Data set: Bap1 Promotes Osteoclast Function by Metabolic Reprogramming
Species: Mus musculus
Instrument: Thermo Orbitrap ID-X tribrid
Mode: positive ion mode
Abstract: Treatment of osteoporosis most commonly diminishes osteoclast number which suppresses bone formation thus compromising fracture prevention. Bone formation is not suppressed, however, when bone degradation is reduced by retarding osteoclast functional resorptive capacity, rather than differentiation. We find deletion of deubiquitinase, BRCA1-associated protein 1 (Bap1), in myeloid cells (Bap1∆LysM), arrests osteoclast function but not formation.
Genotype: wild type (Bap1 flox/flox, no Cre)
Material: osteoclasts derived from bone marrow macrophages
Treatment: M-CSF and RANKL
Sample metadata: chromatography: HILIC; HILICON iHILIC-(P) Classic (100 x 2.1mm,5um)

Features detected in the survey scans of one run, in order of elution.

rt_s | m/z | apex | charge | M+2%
747 | 72.081 | 1.9e4 | - | -
747 | 150.055 | 4.7e3 | - | -
747 | 133.076 | 4.6e3 | - | -
748 | 168.066 | 6.1e3 | - | -
748 | 386.837 | 4.1e3 | - | -
748 | 175.119 | 4.0e3 | - | -
750 | 434.855 | 1.4e4 | - | -
750 | 478.819 | 8.6e3 | - | -
750 | 274.910 | 7.8e3 | - | -
750 | 111.080 | 4.6e3 | - | -
750 | 85.040 | 4.4e3 | - | -
752 | 233.915 | 2.6e4 | - | -
752 | 151.096 | 1.1e4 | - | -
752 | 173.480 | 1.0e4 | - | -
752 | 93.045 | 7.3e3 | - | -
754 | 128.954 | 7.6e4 | - | -
754 | 182.154 | 5.0e3 | - | -
756 | 138.091 | 1.9e5 | - | -
756 | 114.066 | 7.4e4 | 1 | -
756 | 234.918 | 1.2e4 | - | -
756 | 462.845 | 1.2e4 | - | -
756 | 456.837 | 1.0e4 | - | -
756 | 412.873 | 8.7e3 | - | -
756 | 540.822 | 5.7e3 | - | -
756 | 111.080 | 4.9e3 | - | -
756 | 106.053 | 4.8e3 | - | -
756 | 484.827 | 4.6e3 | - | -
756 | 500.801 | 4.3e3 | - | -
756 | 283.175 | 3.8e3 | - | -
758 | 115.087 | 7.0e4 | - | -
758 | 171.113 | 6.4e4 | - | -
758 | 206.154 | 7.3e3 | - | -
758 | 340.882 | 5.3e3 | - | -
758 | 302.884 | 5.1e3 | - | -
758 | 326.873 | 4.6e3 | - | -
758 | 119.060 | 4.2e3 | - | -
758 | 125.090 | 3.8e3 | - | -
760 | 115.087 | 7.1e4 | - | -
760 | 168.946 | 9.4e3 | - | -
760 | 616.827 | 9.4e3 | - | -
